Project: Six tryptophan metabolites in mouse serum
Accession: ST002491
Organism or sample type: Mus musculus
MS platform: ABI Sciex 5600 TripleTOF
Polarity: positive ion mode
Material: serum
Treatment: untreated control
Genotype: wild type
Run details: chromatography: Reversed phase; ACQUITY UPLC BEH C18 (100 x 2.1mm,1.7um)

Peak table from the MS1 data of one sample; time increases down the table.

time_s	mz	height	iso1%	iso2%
14	241.2511	3.6e1	-	-
14	69.9823	3.2e1	-	-
17	132.9300	9.2e1	-	-
17	84.9447	5.9e1	-	-
17	129.9330	4.3e1	-	-
19	182.9842	2.2e2	-	-
19	196.9169	1.5e2	-	-
19	166.9541	1.3e2	-	-
19	64.0061	1.3e2	-	-
19	144.9892	1.3e2	-	-
19	171.0995	1.1e2	-	-
19	241.1018	8.1e1	-	-
19	167.0710	7.5e1	-	-
22	363.0725	5.4e1	-	-
22	206.0988	4.9e1	-	-
22	56.0011	3.9e1	-	-
24	257.1388	1.9e2	-	-
26	183.0985	4.9e1	-	-
26	387.2355	3.5e1	-	-
26	75.0257	3.2e1	-	-
29	185.1144	1.1e2	-	-
29	174.9891	1.0e2	-	-
29	157.9657	7.4e1	-	-
29	128.9668	6.1e1	-	-
29	142.9899	5.9e1	-	-
31	359.2008	3.5e2	-	-
31	272.8760	2.8e2	-	-
31	245.0777	2.4e2	-	-
31	290.8864	1.9e2	-	-
31	393.2889	1.8e2	-	-
31	126.9675	1.8e2	-	-
31	211.0928	1.7e2	-	-
31	234.9436	1.7e2	-	-
31	227.0608	1.4e2	-	-
31	315.1757	1.3e2	-	-
31	301.1603	1.2e2	-	-
31	301.1379	1.2e2	-	-
31	219.1730	1.2e2	-	-
31	103.9569	1.1e2	-	-
31	136.9249	9.8e1	-	-
31	67.8039	7.4e1	-	-
31	141.9802	7.1e1	-	-
31	205.0841	6.9e1	-	-
31	125.0944	4.0e1	-	-
33	137.0589	3.5e1	-	-
36	282.9024	5.6e1	-	-
38	136.9213	8.0e1	-	-
38	144.9579	7.1e1	-	-
38	167.1050	4.7e1	-	-
41	140.9610	4.6e2	-	-
41	227.0950	2.9e2	-	-
41	145.9283	2.1e2	-	-
41	329.1907	1.7e2	-	-
41	296.8637	1.5e2	-	-
41	286.9692	1.4e2	-	-
41	286.2812	1.4e2	-	-
41	230.8883	1.2e2	-	-
41	96.9711	1.0e2	-	-
41	156.0647	9.9e1	-	-
41	177.9470	8.1e1	-	-
41	144.0655	5.8e1	-	-
41	121.0993	5.3e1	-	-
41	193.0811	5.1e1	-	-
43	275.8870	2.1e2	-	-
43	331.2092	2.0e2	-	-
43	138.9695	1.9e2	-	-
43	253.1782	1.3e2	-	-
43	317.8946	1.3e2	-	-
43	130.9320	1.2e2	-	-
43	313.1558	1.0e2	-	-
43	64.0057	9.6e1	-	-
43	128.9627	9.4e1	-	-
43	200.0905	7.1e1	-	-
43	300.8741	6.8e1	-	-
43	88.9515	6.3e1	-	-
43	79.0215	5.2e1	-	-
45	195.0996	9.7e1	-	-
45	96.9943	3.9e1	-	-
45	193.1183	3.6e1	-	-
48	60.9861	4.1e1	-	-
50	182.9819	1.2e2	-	-
52	68.9824	8.2e2	-	-
55	130.0853	3.2e3	-	-
62	156.0414	2.6e3	-	-
64	169.9844	2.9e3	-	-
67	443.0701	3.8e3	-	-
67	138.0547	3.2e3	-	-
67	127.0384	2.5e3	-	-
69	449.0707	3.0e3	-	-
71	197.0521	2.2e3	-	-
74	170.0368	1.4e3	-	-
74	219.0741	1.0e3	-	-
76	310.9674	2.6e3	-	-
79	203.4821	1.4e3	-	-
81	113.0343	4.2e3	-	-
81	330.0720	4.1e3	-	-
81	236.9969	2.0e3	-	-
81	144.0642	6.8e2	-	-
83	130.0491	3.9e3	-	-
83	164.9206	1.5e3	-	-
83	297.0282	7.7e2	-	-
83	119.0491	7.2e2	-	-
86	497.0432	8.1e2	-	-
88	338.9654	7.6e2	-	-
88	205.0331	5.8e2	-	-
88	452.8953	5.3e2	-	-
88	55.0122	3.6e2	-	-
90	355.0652	3.0e3	-	-
90	334.0855	3.0e3	-	-
90	332.9550	1.4e3	-	-
90	185.9819	5.1e2	-	-
90	272.9631	2.4e2	-	-
93	113.9632	6.6e2	-	-
93	265.0202	4.9e2	-	-
93	131.9287	4.0e2	-	-
93	152.0526	3.4e2	-	-
95	293.0691	1.3e3	-	-
95	205.9864	7.6e2	-	-
95	139.0227	4.8e2	-	-
95	185.0300	4.8e2	-	-
95	295.0641	4.2e2	-	-
95	210.9740	2.4e2	-	-
98	316.9828	2.4e3	12	-
98	233.9805	1.7e3	-	-
98	407.0131	7.8e2	-	-
98	394.9800	7.8e2	-	-
98	324.0092	7.6e2	-	-
98	476.8918	7.5e2	-	-
98	226.9528	7.3e2	-	-
98	110.9746	6.9e2	-	-
98	128.9845	6.9e2	-	-
98	328.9472	6.1e2	-	-
98	454.9043	6.0e2	-	-
98	188.9831	5.4e2	-	-
98	304.9696	4.2e2	-	-
98	445.1158	3.9e2	-	-
98	115.9622	3.0e2	-	-
98	180.9343	2.8e2	-	-
98	158.9606	2.3e2	-	-
100	309.0469	2.3e3	-	-
100	219.0167	2.1e3	-	-
100	234.9878	1.5e3	-	-
100	201.0057	1.0e3	-	-
100	135.0021	7.9e2	-	-
100	303.0018	7.1e2	-	-
100	113.0201	6.7e2	-	-
100	437.9732	5.3e2	-	-
100	302.0068	4.4e2	-	-
100	242.9239	3.7e2	-	-
100	172.0399	3.0e2	-	-
100	344.9179	2.9e2	-	-
100	330.9957	2.5e2	-	-
102	301.0048	1.3e3	-	-
102	334.9609	1.1e3	-	-
102	418.9745	5.3e2	-	-
102	190.9628	4.7e2	-	-
102	173.0114	3.3e2	-	-
102	116.9620	3.2e2	-	-
105	335.9752	1.8e3	-	-
105	336.9805	8.6e2	-	-
105	174.9917	7.2e2	-	-
105	330.0699	4.8e2	-	-
105	249.0434	3.0e2	-	-
105	273.1032	2.6e2	-	-
105	144.9569	2.1e2	-	-
105	206.0226	2.0e2	-	-
107	159.0125	6.0e2	-	-
107	321.0093	5.4e2	-	-
107	161.0114	2.7e2	-	-
107	59.0501	1.7e2	-	-
109	153.0398	3.0e3	-	-
112	312.1112	3.0e3	-	-
112	409.0820	2.8e3	-	-
112	301.1484	2.1e3	-	-
112	427.0923	2.0e3	-	-
112	245.0753	1.8e3	-	-
112	334.0405	1.7e3	-	-
112	335.0433	9.4e2	-	-
112	84.0443	5.5e2	-	-
114	455.0861	4.2e3	-	-
114	147.0434	4.0e3	-	-
114	388.1056	3.1e3	-	-
114	119.0486	2.8e3	-	-
114	233.1118	1.7e3	-	-
114	657.1132	1.7e3	-	-
114	326.1254	1.2e3	-	-
114	212.0514	1.1e3	-	-
114	343.1568	9.7e2	-	-
114	345.1388	7.6e2	-	-
114	162.0753	5.1e2	-	-
117	372.9733	3.1e3	-	-
117	229.1538	2.7e3	19	-
117	162.9963	2.5e3	-	-
117	289.9726	1.6e3	-	-
117	73.0285	1.3e3	-	-
117	304.1497	1.2e3	-	-
117	213.9787	1.1e3	-	-
117	156.9801	1.1e3	-	-
117	337.0408	9.3e2	-	-
117	371.0956	8.1e2	-	-
117	184.0565	6.0e2	-	-
117	254.9807	5.1e2	-	-
117	213.1223	4.2e2	-	-
119	174.1226	4.3e3	-	-
119	241.1535	1.3e3	-	-
119	379.0515	1.2e3	-	-
121	231.0823	4.0e3	-	-
121	372.1007	8.8e2	-	-
124	251.0621	3.7e3	-	-
124	307.0416	3.2e3	19	-
124	291.1026	2.1e3	-	-
124	140.0674	7.0e2	-	-
124	456.0865	5.7e2	-	-
124	154.0464	5.5e2	-	-
124	152.0562	4.3e2	-	-
124	116.0710	3.6e2	-	-
124	169.0582	2.7e2	-	-
124	145.0488	2.3e2	-	-
126	351.0927	3.2e3	-	-
126	269.0867	2.3e3	-	-
126	69.0698	9.4e2	-	-
126	247.0482	8.1e2	-	-
126	405.1888	6.3e2	-	-
126	326.0832	4.4e2	-	-
126	124.9899	2.9e2	-	-
128	127.0360	2.3e3	-	-
128	335.1154	1.9e3	-	-
128	345.0128	1.5e3	-	-
128	149.0173	1.1e3	-	-
128	302.0928	8.0e2	-	-
128	378.1422	8.0e2	-	-
128	87.0438	7.2e2	-	-
128	204.0564	5.3e2	-	-
128	265.0193	5.3e2	-	-
128	356.0839	5.3e2	-	-
128	85.8307	4.5e2	-	-
128	206.9796	2.5e2	-	-
131	136.0387	7.9e2	-	-
131	185.0430	6.3e2	-	-
133	153.0654	1.4e3	-	-
133	347.1479	2.5e2	-	-
136	128.0699	1.2e3	-	-
136	109.0751	4.9e2	-	-
136	216.0534	3.7e2	-	-
136	69.0116	1.7e2	-	-
138	154.0826	3.7e3	-	-
138	155.0813	2.3e3	-	-
138	176.0652	1.4e3	-	-
138	389.9961	3.8e2	-	-
138	133.9263	2.6e2	-	-
138	59.0490	2.4e2	-	-
138	96.9605	2.4e2	-	-
138	117.9340	2.0e2	-	-
140	131.6907	8.2e2	-	-
140	339.1739	7.9e2	-	-
140	387.5663	2.7e2	-	-
140	384.2392	2.7e2	-	-
143	351.1800	1.0e3	-	-
143	317.9952	5.3e2	-	-
143	72.9372	1.9e2	-	-
145	177.1014	3.8e3	18	-
145	191.0804	4.6e2	-	-
145	53.8448	2.3e2	-	-
145	85.9409	2.0e2	-	-
147	353.1961	1.5e3	-	-
147	141.9577	1.4e3	-	-
147	97.9679	4.7e2	-	-
147	221.0903	3.5e2	-	-
147	316.9831	3.5e2	-	-
147	237.0817	2.0e2	-	-
147	128.9505	1.5e2	-	-
147	56.9420	1.5e2	-	-
147	159.9633	1.2e2	-	-
150	415.1166	5.1e2	-	-
150	161.9701	2.6e2	-	-
150	101.0032	2.0e2	-	-
150	89.9390	1.1e2	-	-
152	372.0984	3.2e2	-	-
152	181.0471	2.6e2	-	-
152	177.9481	1.5e2	-	-
152	132.0751	1.4e2	-	-
152	97.0277	1.3e2	-	-
155	240.1197	1.1e3	-	-
155	140.9604	1.2e2	-	-
155	182.9847	1.2e2	-	-
155	212.0505	1.2e2	-	-
155	366.1472	1.1e2	-	-
155	203.0818	9.8e1	-	-
157	110.0081	7.1e2	-	-
157	143.9579	3.6e2	-	-
157	204.9777	3.1e2	-	-
157	111.0097	2.0e2	-	-
157	145.9535	2.0e2	-	-
157	162.1091	1.8e2	-	-
157	186.9555	1.7e2	-	-
157	140.9945	1.5e2	-	-
157	142.9591	1.4e2	-	-
157	127.9754	9.9e1	-	-
159	189.0060	4.5e2	-	-
159	162.0754	4.1e2	-	-
159	357.1964	4.1e2	-	-
159	372.1041	3.3e2	-	-
159	75.0260	3.0e2	-	-
159	184.9855	2.8e2	-	-
159	192.0297	2.2e2	-	-
159	249.1825	2.0e2	-	-
159	384.1734	1.5e2	-	-
159	85.0281	1.5e2	-	-
159	95.0154	8.9e1	-	-
159	404.8847	7.5e1	-	-
162	173.0282	2.9e2	-	-
162	151.0328	1.3e2	-	-
164	149.0180	4.8e2	-	-
166	308.0866	1.3e3	22	-
166	293.0722	1.3e3	-	-
166	613.1512	8.4e2	50	-
166	361.1351	4.7e2	-	-
166	204.1227	4.3e2	-	-
166	182.0790	3.6e2	-	-
166	466.1008	2.8e2	-	-
166	392.2809	2.6e2	-	-
166	156.0417	1.6e2	-	-
169	276.1421	3.9e3	16	-
169	339.1532	1.3e3	-	-
169	347.1546	6.8e2	-	-
169	343.0586	6.2e2	-	-
169	307.5826	6.1e2	-	-
169	155.0806	5.9e2	-	-
169	309.0475	4.3e2	-	-
169	343.1562	3.8e2	-	-
169	313.1403	2.7e2	-	-
169	204.0556	2.6e2	-	-
169	538.1189	2.1e2	-	-
169	139.9619	2.0e2	-	-
169	212.0937	1.6e2	-	-
169	56.0495	1.1e2	-	-
171	153.0400	2.4e3	-	-
171	316.1350	7.5e2	-	-
171	194.1162	6.5e2	-	-
171	130.9663	6.0e2	-	-
171	413.2642	5.4e2	-	-
171	329.0430	5.0e2	-	-
171	154.9665	2.8e2	-	-
171	280.9918	2.0e2	-	-
171	361.2305	1.9e2	-	-
171	271.0886	1.9e2	-	-
171	161.0947	1.6e2	-	-
171	345.0173	1.6e2	-	-
171	82.0136	8.7e1	-	-
174	285.0810	2.7e3	-	-
174	469.1005	2.6e3	-	-
174	663.1261	2.0e3	33	-
174	321.0793	1.5e3	-	-
174	326.5889	1.5e3	-	-
174	332.0684	1.2e3	-	-
174	566.1153	1.2e3	-	-
174	340.0530	1.0e3	-	-
174	313.0808	1.0e3	-	-
174	484.1115	9.1e2	23	-
174	191.0804	7.3e2	-	-
174	402.1131	4.4e2	-	-
174	612.1195	4.3e2	-	-
174	162.0542	3.7e2	-	-
174	584.1300	3.2e2	-	-
174	287.0715	2.7e2	-	-
174	192.0869	2.6e2	-	-
174	476.8348	2.3e2	-	-
176	239.1372	1.5e3	-	-
176	275.1080	8.0e2	-	-
176	55.0078	3.2e2	-	-
178	285.1532	2.3e3	-	-
178	173.0777	1.9e3	-	-
178	499.1098	5.4e2	-	-
178	527.1050	3.8e2	-	-
178	382.0814	3.4e2	-	-
178	335.1216	2.7e2	-	-
178	115.9623	1.2e2	-	-
181	367.1462	2.0e3	-	-
181	239.0972	1.2e3	-	-
181	297.1053	1.1e3	-	-
181	384.1391	9.4e2	-	-
181	413.1174	7.1e2	-	-
181	243.0843	5.4e2	-	-
181	340.1563	4.4e2	-	-
181	182.9609	3.4e2	-	-
181	281.0707	3.2e2	-	-
181	126.9658	2.3e2	-	-
181	55.9346	1.9e2	-	-
181	157.0808	1.4e2	-	-
183	192.0644	1.8e3	-	-
183	211.0550	5.7e2	-	-
183	122.0948	2.8e2	-	-
183	273.1649	2.7e2	-	-
183	116.0696	2.3e2	-	-
183	134.0805	2.3e2	-	-
183	279.1543	1.8e2	-	-
183	139.0761	1.7e2	-	-
185	308.1137	1.3e3	-	-
188	199.1069	1.6e3	-	-
188	172.0958	2.2e2	-	-
